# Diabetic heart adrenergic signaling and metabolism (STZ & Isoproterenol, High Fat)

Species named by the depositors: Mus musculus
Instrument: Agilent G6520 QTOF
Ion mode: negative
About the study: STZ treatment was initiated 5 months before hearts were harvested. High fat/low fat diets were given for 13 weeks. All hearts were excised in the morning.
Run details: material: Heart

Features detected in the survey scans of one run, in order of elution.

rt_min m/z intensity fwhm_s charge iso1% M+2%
17.41 446.250 7.4e2 13 - - -
17.43 174.060 1.1e3 97 - - -
17.43 499.282 8.2e2 17 - - -
17.43 591.337 7.2e2 12 - - -
17.45 174.987 7.8e2 13 - - -
17.45 1005.012 7.8e2 85 - - -
17.45 259.923 7.7e2 70 - - -
17.45 259.980 7.2e2 65 - - -
17.46 159.847 1.0e3 86 - - -
17.46 138.941 8.9e2 31 - - -
17.48 505.286 1.1e3 6 - - -
17.48 248.974 7.5e2 59 - - -
17.50 671.337 7.0e2 97 - - -
17.51 958.242 8.0e2 15 - - -
17.51 294.895 7.2e2 5 - - -
17.51 352.860 7.0e2 14 - - -
17.55 317.098 8.1e2 40 - - -
17.56 459.308 9.9e2 14 - - -
17.56 136.892 8.6e2 17 - - -
17.58 270.899 9.6e2 7 - - -
17.58 299.821 9.4e2 92 - - -
17.58 525.338 7.1e2 22 - - -
17.58 546.309 6.9e2 22 - - -
17.60 270.906 9.4e2 6 - - -
17.60 311.903 9.0e2 17 - - -
17.60 532.314 7.6e2 11 - - -
17.60 441.134 7.1e2 26 - - -
17.61 476.336 1.4e3 121 - - -
17.61 477.277 1.0e3 10 - - -
17.61 132.987 8.2e2 9 - - -
17.61 235.923 7.7e2 40 - - -
17.61 531.294 7.5e2 31 - - -
17.61 195.032 7.2e2 19 - - -
17.63 329.094 1.1e3 78 - - -
17.63 290.907 1.0e3 17 - - -
17.63 162.840 9.2e2 64 - - -
17.64 416.270 1.1e3 36 - - -
17.64 160.843 8.5e2 41 - - -
17.66 475.294 8.7e2 8 - - -
17.66 582.370 7.7e2 65 - - -
17.66 321.198 7.5e2 47 - - -
17.68 591.335 8.4e2 10 - - -
17.68 253.013 8.3e2 8 - - -
17.68 418.236 8.3e2 17 - - -
17.68 637.351 7.4e2 15 - - -
17.68 260.922 6.9e2 60 - - -
17.69 472.250 7.9e2 10 - - -
17.71 391.251 7.7e2 22 - - -
17.71 403.002 6.8e2 73 - - -
17.73 250.983 1.2e3 74 - - -
17.73 404.229 7.2e2 10 - - -
17.74 156.947 1.4e3 73 - - -
17.74 138.940 7.4e2 46 - - -
17.76 504.305 1.1e3 10 - - -
17.76 278.158 7.7e2 6 - - -
17.76 346.881 7.5e2 24 - - -
17.78 465.257 8.5e2 20 - - -
17.78 419.256 7.7e2 8 - - -
17.78 991.953 7.6e2 169 - - -
17.79 176.897 9.6e2 10 - - -
17.79 607.373 7.3e2 9 - - -
17.81 431.279 7.6e2 14 - - -
17.81 120.039 7.6e2 16 - - -
17.81 485.269 7.0e2 14 - - -
17.83 388.134 1.1e3 52 - - -
17.83 464.273 8.5e2 40 - - -
17.83 263.010 8.2e2 12 - - -
17.83 365.226 8.0e2 21 - - -
17.83 404.235 6.8e2 8 - - -
17.84 477.275 1.0e3 16 - - -
17.84 513.294 1.0e3 32 - - -
17.84 448.276 8.6e2 15 - - -
17.84 402.142 7.4e2 22 - - -
17.84 458.225 7.1e2 29 - - -
17.86 116.954 1.2e3 10 - - -
17.86 290.911 9.9e2 22 - - -
17.86 445.276 8.1e2 11 - - -
17.88 257.929 1.1e3 8 - - -
17.88 532.306 7.0e2 11 - - -
17.88 309.101 6.8e2 9 - - -
17.89 504.302 1.2e3 97 - - -
17.89 459.304 1.0e3 22 - - -
17.91 490.287 1.0e3 15 - - -
17.91 255.235 9.5e2 13 - - -
17.91 275.108 8.7e2 24 - - -
17.91 591.333 7.4e2 7 - - -
17.91 531.295 7.2e2 10 - - -
17.91 477.332 7.1e2 22 - - -
17.94 529.292 9.9e2 54 - - -
17.96 515.287 1.4e3 58 - - -
17.96 309.106 1.0e3 7 - - -
17.96 418.231 1.0e3 8 - - -
17.96 475.287 8.2e2 11 - - -
17.98 465.251 1.0e3 20 - - -
17.98 326.025 8.3e2 19 - - -
17.99 211.079 1.0e3 42 - - -
17.99 195.032 8.7e2 10 - - -
18.01 388.139 8.5e2 30 - - -
18.01 176.897 8.3e2 17 - - -
18.01 253.018 8.0e2 6 - - -
18.03 364.240 1.2e3 112 - - -
18.03 444.242 1.1e3 78 - - -
18.03 419.277 8.9e2 11 - - -
18.03 404.230 8.4e2 27 - - -
18.04 488.285 1.7e3 80 - - -
18.04 116.956 1.0e3 12 - - -
18.04 505.277 1.0e3 41 - - -
18.06 418.236 1.0e3 13 - - -
18.06 472.254 9.4e2 94 - - -
18.06 352.858 7.9e2 19 - - -
18.08 174.061 8.9e2 19 - - -
18.08 464.280 7.9e2 29 - - -
18.08 984.991 7.5e2 41 - - -
18.08 361.189 7.1e2 38 - - -
18.08 431.279 6.9e2 7 - - -
18.09 475.296 9.1e2 16 - - -
18.11 347.090 9.3e2 16 - - -
18.11 396.866 8.4e2 77 - - -
18.13 435.284 1.8e3 47 - - -
18.13 416.271 1.3e3 47 - - -
18.13 490.294 1.1e3 12 - - -
18.13 673.365 7.2e2 6 - - -
18.13 365.220 6.9e2 7 - - -
18.14 176.047 1.5e3 143 - - -
18.14 365.891 9.5e2 40 - - -
18.16 448.276 8.1e2 24 - - -
18.18 347.207 8.6e2 23 - - -
18.18 255.824 7.4e2 43 - - -
18.19 290.911 9.4e2 9 - - -
18.21 274.882 1.3e3 117 - - -
18.21 530.320 1.3e3 32 - - -
18.21 370.872 9.6e2 53 - - -
18.21 197.809 7.1e2 38 - - -
18.23 116.960 1.4e3 7 - - -
18.23 499.275 7.7e2 27 - - -
18.23 304.170 7.4e2 60 - - -
18.23 607.374 7.2e2 13 - - -
18.24 112.990 1.6e3 7 - - -
18.24 278.152 8.8e2 8 - - -
18.24 637.350 7.5e2 31 - - -
18.26 409.278 7.5e2 9 - - -
18.28 263.113 1.3e3 14 - - -
18.28 257.925 1.1e3 57 - - -
18.28 347.096 1.1e3 22 - - -
18.28 136.893 1.1e3 47 - - -
18.28 409.284 9.9e2 34 - - -
18.29 446.249 7.8e2 11 - - -
18.29 459.302 7.6e2 9 - - -
18.29 361.191 7.0e2 16 - - -
18.31 513.300 1.0e3 9 - - -
18.31 283.264 9.8e2 44 - - -
18.31 388.133 9.1e2 25 - - -
18.31 365.228 8.5e2 11 - - -
18.32 311.905 1.1e3 56 - - -
18.32 233.101 1.0e3 33 - - -
18.32 253.018 8.1e2 10 - - -
18.32 347.211 8.0e2 29 - - -
18.34 259.923 1.1e3 46 - - -
18.34 275.110 1.0e3 26 - - -
18.34 465.249 9.7e2 13 - - -
18.34 248.974 7.2e2 15 - - -
18.36 440.872 7.2e2 9 - - -
18.36 329.098 7.2e2 15 - - -
18.37 294.891 1.2e3 68 - - -
18.37 276.055 6.9e2 20 - - -
18.39 116.957 1.4e3 17 - - -
18.39 263.007 1.3e3 34 - - -
18.39 249.039 8.7e2 20 - - -
18.41 155.948 1.2e3 96 - - -
18.41 341.029 7.9e2 6 - - -
18.41 486.258 7.5e2 49 - - -
18.42 312.907 1.5e3 106 - - -
18.42 235.924 8.7e2 50 - - -
18.44 501.267 1.5e3 112 1 46 -
18.44 445.277 8.4e2 18 - - -
18.46 530.323 1.1e3 26 - - -
18.46 464.273 7.9e2 34 - - -
18.47 728.153 1.6e3 9 1 33 -
18.47 205.074 1.5e3 7 - - -
18.47 293.892 1.4e3 73 - - -
18.47 327.025 1.2e3 23 - - -
18.47 219.088 8.9e2 11 - - -
18.47 136.893 8.6e2 19 - - -
18.47 532.316 8.1e2 19 - - -
18.49 540.054 8.8e2 20 - - -
18.49 261.127 7.8e2 16 - - -
18.49 326.027 7.1e2 16 - - -
18.51 205.072 1.5e3 17 - - -
18.51 396.866 9.7e2 28 - - -
18.52 176.047 1.3e3 21 - - -
18.52 673.357 7.5e2 34 - - -
18.52 607.381 7.5e2 16 - - -
18.54 617.343 9.0e2 9 - - -
18.56 290.905 1.2e3 11 - - -
18.56 459.308 1.0e3 47 - - -
18.56 347.090 9.8e2 17 - - -
18.56 490.294 9.7e2 24 - - -
18.56 191.057 8.9e2 13 - - -
18.56 111.010 8.3e2 6 - - -
18.56 276.052 6.8e2 6 - - -
